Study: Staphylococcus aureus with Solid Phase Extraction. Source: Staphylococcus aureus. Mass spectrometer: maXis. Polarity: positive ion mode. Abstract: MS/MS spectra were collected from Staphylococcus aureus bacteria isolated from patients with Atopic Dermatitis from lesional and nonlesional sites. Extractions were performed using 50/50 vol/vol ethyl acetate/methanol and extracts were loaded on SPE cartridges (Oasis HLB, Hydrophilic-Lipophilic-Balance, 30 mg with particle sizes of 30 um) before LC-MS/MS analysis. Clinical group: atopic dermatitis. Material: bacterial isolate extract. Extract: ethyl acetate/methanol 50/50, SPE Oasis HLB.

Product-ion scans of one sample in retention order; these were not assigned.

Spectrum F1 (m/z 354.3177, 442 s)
strong (>30%): 331.303 332.305 354.317
medium (5-30%): 93.035 100.070 101.061 111.109 117.069 153.162 157.097 186.128 285.263 313.290 349.329 350.319
weak (<5%): 131.088 223.169 240.085 313.234 315.306 333.279 333.997

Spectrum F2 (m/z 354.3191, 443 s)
strong (>30%): 331.301 354.320
medium (5-30%): 99.061 100.064 131.086 147.082 149.103 169.200 216.918 219.176 313.293 314.292 331.261 332.307 337.160 338.305 349.303 350.308
weak (<5%): 121.073 268.015 296.299 333.304

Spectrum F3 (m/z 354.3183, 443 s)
strong (>30%): 331.304 354.321
medium (5-30%): 95.017 121.049 128.105 132.091 233.166 247.204 267.256 313.283 314.295 317.677 320.230 331.244 332.304 333.300

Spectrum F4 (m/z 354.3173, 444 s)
strong (>30%): 99.063 331.305 354.316
medium (5-30%): 93.027 95.018 101.040 111.064 125.130 180.145 199.977 235.249 239.036 263.236 283.023 313.295 314.270 314.297 332.298 333.284 349.313
weak (<5%): 333.081

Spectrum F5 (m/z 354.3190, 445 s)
strong (>30%): 313.289 331.304 332.299 354.314
medium (5-30%): 101.047 102.049 113.077 121.066 147.065 147.081 171.120 292.270 295.289 314.295 315.192 333.303 334.324 349.278 349.313 350.315
weak (<5%): 332.818 350.063

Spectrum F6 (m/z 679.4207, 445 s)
strong (>30%): 679.424
medium (5-30%): 151.103 190.972 226.005 323.188 336.923 404.915 472.015 480.978 546.313 635.353 639.078 677.416

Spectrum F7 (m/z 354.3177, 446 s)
strong (>30%): 331.304 332.305 354.317
medium (5-30%): 77.006 99.064 117.073 131.087 158.966 223.054 253.284 265.223 295.203 329.275 332.262 333.310 338.322
weak (<5%): 189.163 218.914 313.214 313.244 331.257 335.685

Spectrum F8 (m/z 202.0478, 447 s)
strong (>30%): 202.046
medium (5-30%): 184.046

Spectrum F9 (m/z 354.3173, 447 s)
strong (>30%): 313.294 331.306 332.304 354.318
medium (5-30%): 105.033 125.130 226.950 230.139 239.052 248.210 303.277 333.292

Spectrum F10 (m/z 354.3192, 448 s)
strong (>30%): 313.288 331.303 354.316
medium (5-30%): 85.047 93.035 97.093 97.103 99.059 113.080 117.075 127.092 131.096 150.097 168.180 251.275 295.284 315.288 317.316 331.206 332.299 333.313 349.231

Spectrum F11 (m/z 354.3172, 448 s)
strong (>30%): 331.298 354.319
medium (5-30%): 95.017 99.065 135.087 157.092 195.162 232.048 268.251 295.285 313.296 332.298
weak (<5%): 97.105 147.081 173.142 216.926 295.263 331.763 349.307

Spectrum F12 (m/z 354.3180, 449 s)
strong (>30%): 331.302 332.303 354.318
medium (5-30%): 97.049 99.063 100.070 101.034 113.057 117.070 141.113 142.936 154.164 273.200 307.971 313.239 313.289 314.287 315.258 332.233 333.302 335.238 349.317

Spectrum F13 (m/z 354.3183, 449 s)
strong (>30%): 313.296 331.303 332.303 354.318
medium (5-30%): 77.005 95.015 115.059 117.074 131.088 135.085 147.074 210.117 220.194 222.054 287.230 293.140 333.300
weak (<5%): 99.066 285.262 315.293 331.212 349.314

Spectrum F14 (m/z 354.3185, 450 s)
strong (>30%): 313.290 331.302 354.320
medium (5-30%): 93.038 97.100 98.046 115.063 131.065 132.089 147.067 222.056 257.246 258.232 265.241 293.273 303.264 303.281 329.292 331.263 332.299 349.330 352.268

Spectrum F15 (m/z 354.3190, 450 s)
strong (>30%): 313.293 331.303 354.320
medium (5-30%): 95.011 97.102 105.062 117.072 121.065 165.062 230.140 253.296 296.299 297.243 332.304 349.298
weak (<5%): 111.120 221.806 234.948 251.276 314.050 350.312 350.331

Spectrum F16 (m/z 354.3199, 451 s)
strong (>30%): 331.303 354.316
medium (5-30%): 128.099 133.084 261.229 313.275 313.298 314.291 332.296 333.315 349.313 350.315
weak (<5%): 117.065 129.072 160.134 251.281 253.284 295.300 331.058 331.703 339.399 352.257

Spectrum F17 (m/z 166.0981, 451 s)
strong (>30%): 80.948 166.096

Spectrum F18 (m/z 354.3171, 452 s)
strong (>30%): 331.294 354.321
medium (5-30%): 99.045 116.056 117.062 129.077 141.112 144.090 147.075 149.095 201.166 203.197 217.204 230.136 251.278 298.098 313.291 315.284 331.217 332.216 349.317 350.318

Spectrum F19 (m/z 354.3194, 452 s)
strong (>30%): 313.287 331.298 332.320 354.318
medium (5-30%): 95.005 95.019 100.028 101.041 112.067 117.081 131.088 142.116 222.053 226.809 232.146 245.225 254.874 295.276 314.301 315.226 333.306
weak (<5%): 352.302

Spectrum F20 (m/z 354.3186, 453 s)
strong (>30%): 331.301 354.319
medium (5-30%): 85.045 97.048 99.067 117.078 197.061 222.046 275.234 275.269 293.198 299.048 312.280 313.284 313.317 314.265 329.291 332.306 349.326
weak (<5%): 111.043 295.283 331.789

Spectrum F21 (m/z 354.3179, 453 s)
strong (>30%): 331.301 354.320
medium (5-30%): 95.087 97.043 99.061 117.074 118.075 131.088 145.070 147.085 230.140 313.300 314.245 314.290 331.229 332.307 333.300 345.311 349.309
weak (<5%): 113.075 332.766

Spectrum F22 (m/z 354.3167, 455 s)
strong (>30%): 331.304 354.321
medium (5-30%): 85.045 97.044 111.114 113.074 121.064 127.095 131.087 189.168 230.139 269.107 295.287 312.234 313.301 315.283 331.250 332.230 332.301 349.206 349.317 350.313

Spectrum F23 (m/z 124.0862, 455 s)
strong (>30%): 124.087
medium (5-30%): 123.092 123.966

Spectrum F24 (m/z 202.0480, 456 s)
strong (>30%): 202.048
medium (5-30%): 154.052

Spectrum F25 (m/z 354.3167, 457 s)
strong (>30%): 331.301 354.317
medium (5-30%): 82.949 85.048 99.065 115.019 145.975 225.250 240.232 241.194 243.203 295.796 298.877 313.302 317.281 331.213 332.297 333.286 349.307
weak (<5%): 296.151 347.928

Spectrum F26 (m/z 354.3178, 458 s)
strong (>30%): 331.303
medium (5-30%): 97.021 101.039 117.075 147.083 150.994 220.937 250.975 294.267 296.296 313.290 314.298 330.288 330.942 332.308 349.314
weak (<5%): 299.897

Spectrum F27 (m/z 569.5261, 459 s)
strong (>30%): 569.533
medium (5-30%): 95.087 123.116 143.086 158.131 210.890 221.080 283.279 300.308 301.208 311.310 330.995 341.267 368.333 394.260 475.266 515.169 522.385 529.403 562.145 566.366
weak (<5%): 341.932

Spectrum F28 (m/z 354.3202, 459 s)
strong (>30%): 331.302 332.307 354.317
medium (5-30%): 97.102 147.046 147.090 219.177 247.204 297.117 313.274 350.314
weak (<5%): 135.089 209.235 283.155 311.268 313.254 313.300 331.258 332.206 333.292 349.304

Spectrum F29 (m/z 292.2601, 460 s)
strong (>30%): 292.260
medium (5-30%): 277.131

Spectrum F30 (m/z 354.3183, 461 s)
strong (>30%): 331.306 354.320
medium (5-30%): 85.046 113.076 129.069 145.101 216.924 251.210 269.234 294.215 313.287 313.318 314.299 332.311 333.273 349.313

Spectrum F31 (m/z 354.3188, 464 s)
strong (>30%): 331.301 354.318
medium (5-30%): 77.009 111.055 113.082 129.072 147.088 182.198 254.133 313.294 314.288 331.222 332.308 350.312
weak (<5%): 153.090 209.132 255.232 279.143 295.149 295.283 349.294 349.343

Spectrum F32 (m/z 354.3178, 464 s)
strong (>30%): 331.303 332.305 354.315
medium (5-30%): 95.015 97.107 100.059 101.042 111.062 117.074 135.007 231.218 253.293 293.245 296.272 313.292 314.311 315.295 333.302 349.319
weak (<5%): 97.073 295.267 314.225

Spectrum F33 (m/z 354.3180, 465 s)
strong (>30%): 313.292 331.302 354.318
medium (5-30%): 93.038 95.017 99.063 117.074 127.092 129.075 131.086 147.083 222.038 265.154 285.254 295.285 296.297 308.285 314.296 332.308 333.290 340.217 349.306

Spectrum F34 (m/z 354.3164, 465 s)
strong (>30%): 331.300 354.316
medium (5-30%): 96.005 101.042 117.074 131.086 145.104 151.037 177.134 181.166 211.227 230.084 232.217 251.273 295.278 297.138 313.292 314.222 331.264 332.296 333.314
weak (<5%): 113.076

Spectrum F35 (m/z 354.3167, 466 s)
strong (>30%): 331.303
medium (5-30%): 95.015 99.063 101.045 111.054 115.051 117.076 125.127 147.079 149.097 163.114 222.065 226.953 229.190 285.255 296.292 312.125 313.288 314.306 331.246 332.304 350.319

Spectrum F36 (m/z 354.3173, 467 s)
strong (>30%): 331.298 354.321
medium (5-30%): 85.099 89.043 95.014 107.053 111.113 113.077 117.071 127.103 148.091 230.126 231.182 253.117 287.121 313.290 316.729 331.220 332.303 333.308 342.188 345.689

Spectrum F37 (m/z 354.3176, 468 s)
strong (>30%): 331.300 354.318
medium (5-30%): 97.099 131.085 182.099 226.075 230.116 313.295 314.271 331.220 331.254 332.307
weak (<5%): 99.059 141.880 163.106 226.922 267.238 296.301 303.246 333.304 337.231 347.321

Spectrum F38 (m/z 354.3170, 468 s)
strong (>30%): 331.299 354.317
medium (5-30%): 75.028 101.042 111.029 113.077 145.102 147.086 181.201 230.144 231.128 295.280 313.293 314.293 331.253 332.305 334.313 349.293
weak (<5%): 131.086 155.121 253.275 302.254

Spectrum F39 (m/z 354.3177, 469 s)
strong (>30%): 331.301 332.300 354.316
medium (5-30%): 111.064 117.075 121.068 131.092 139.141 145.109 147.085 209.929 294.980 295.282 296.279 313.297 314.309 327.707 347.731
weak (<5%): 171.115 303.271

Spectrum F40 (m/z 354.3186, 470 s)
strong (>30%): 331.303 354.316
medium (5-30%): 97.053 101.043 113.107 131.088 313.286 314.302 331.263 332.302 349.307 350.318
weak (<5%): 95.016 99.061 114.133 121.070 148.081 275.249 290.218 296.289 303.273 314.245

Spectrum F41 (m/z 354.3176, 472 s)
strong (>30%): 331.303 354.314
medium (5-30%): 95.022 113.076 117.075 121.068 313.299 314.295 321.216 331.188 332.303 333.301 349.229
weak (<5%): 114.090 147.088 181.194 200.190 251.270 284.061 313.243 313.262 331.367

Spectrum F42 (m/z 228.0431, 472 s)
strong (>30%): 228.044
medium (5-30%): 228.123 228.244

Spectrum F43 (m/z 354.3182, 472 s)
strong (>30%): 331.301 354.320
medium (5-30%): 95.012 97.101 111.061 147.082 147.127 222.048 244.211 247.245 295.281 310.311 313.295 316.304 331.102 331.920 332.264 332.298 336.309 349.306 350.314 350.347

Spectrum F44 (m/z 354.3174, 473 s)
strong (>30%): 121.067 331.306 354.312
medium (5-30%): 95.013 99.060 111.118 113.081 117.081 131.093 145.105 147.083 163.150 185.171 216.931 251.004 265.879 313.276 314.291 315.301 331.238 332.314 349.302

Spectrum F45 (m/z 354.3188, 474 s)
strong (>30%): 331.302 354.318
medium (5-30%): 99.061 117.073 147.084 172.083 173.152 179.137 219.157 289.245 295.277 303.261 313.286 314.298 332.301 333.309 350.320
weak (<5%): 147.049 296.277 331.239 332.055 332.663

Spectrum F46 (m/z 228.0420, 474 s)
strong (>30%): 228.045
medium (5-30%): 95.090 213.097 213.202

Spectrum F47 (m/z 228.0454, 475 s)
strong (>30%): 228.046
medium (5-30%): 113.032 148.089 182.892

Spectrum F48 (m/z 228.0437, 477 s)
strong (>30%): 228.045
medium (5-30%): 164.928

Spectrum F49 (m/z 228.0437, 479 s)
strong (>30%): 228.044
medium (5-30%): 164.922 211.126
weak (<5%): 208.032

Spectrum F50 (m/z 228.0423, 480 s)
strong (>30%): 228.043
medium (5-30%): 166.020
weak (<5%): 90.978

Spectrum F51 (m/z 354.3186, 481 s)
strong (>30%): 117.074 313.293 331.307 354.321
medium (5-30%): 77.001 89.037 95.016 99.065 111.062 121.074 135.082 143.091 215.177 216.928 230.135 285.262 297.043 314.290 332.289 332.313 333.307 352.158

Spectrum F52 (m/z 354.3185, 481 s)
strong (>30%): 331.303 332.310 354.318
medium (5-30%): 85.051 97.103 121.070 131.089 183.216 295.257 313.295 314.280 330.289 331.252 333.315 338.338
weak (<5%): 95.085 99.068 111.063 113.075 275.241 294.909 313.268

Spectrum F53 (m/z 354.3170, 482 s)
strong (>30%): 331.301 354.321
medium (5-30%): 85.100 99.061 114.061 147.069 147.083 166.088 169.086 226.902 234.990 251.273 295.290 313.287 331.263 332.303 333.271 333.306 349.313
weak (<5%): 253.288 311.251 332.195

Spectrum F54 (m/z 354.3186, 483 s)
strong (>30%): 331.302 332.313 354.316
medium (5-30%): 85.101 95.015 117.077 123.116 131.086 141.123 165.099 197.227 217.179 222.013 279.040 296.296 298.271 313.290 314.296 315.291 333.316
weak (<5%): 111.127 167.060

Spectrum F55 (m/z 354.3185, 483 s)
strong (>30%): 331.301 332.304 354.317
medium (5-30%): 75.027 83.078 93.040 97.099 101.046 117.078 147.080 230.138 296.238 313.216 313.294 314.052 314.292 332.266 349.315
weak (<5%): 286.981 331.755 332.238 335.291

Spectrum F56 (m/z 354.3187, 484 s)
strong (>30%): 331.303 354.317
medium (5-30%): 77.004 99.061 131.089 313.299 332.305
weak (<5%): 95.015 111.069 114.078 117.061 117.075 121.061 147.076 148.082 230.152 252.266 315.302 332.142 333.305 336.319 340.903

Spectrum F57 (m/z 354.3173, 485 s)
strong (>30%): 331.302 354.318
medium (5-30%): 113.075 135.088 147.083 313.298 332.298 349.311
weak (<5%): 111.121 114.088 117.074 221.171 225.211 257.240 270.312 293.265 294.166 296.285 313.230 332.252 333.306 335.226

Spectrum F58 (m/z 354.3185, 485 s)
strong (>30%): 331.302 354.315
medium (5-30%): 97.100 113.015 113.079 117.075 127.098 131.089 147.083 216.919 223.105 252.252 313.303 331.260 332.305 333.320 349.306 350.319
weak (<5%): 99.061 314.302 332.262 337.278

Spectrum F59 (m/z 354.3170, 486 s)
strong (>30%): 313.288 331.299 354.316
medium (5-30%): 95.016 131.085 147.082 261.226 314.304 332.304 336.255 349.324
weak (<5%): 99.060 197.169 233.187 251.279 321.269 331.736 332.269 351.393

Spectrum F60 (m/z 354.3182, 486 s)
strong (>30%): 331.302 354.319
medium (5-30%): 97.049 97.101 121.066 131.077 145.105 149.102 225.256 251.274 254.127 271.249 281.220 296.305 310.102 313.288 314.299 332.307 349.297
weak (<5%): 139.161 293.267 313.048
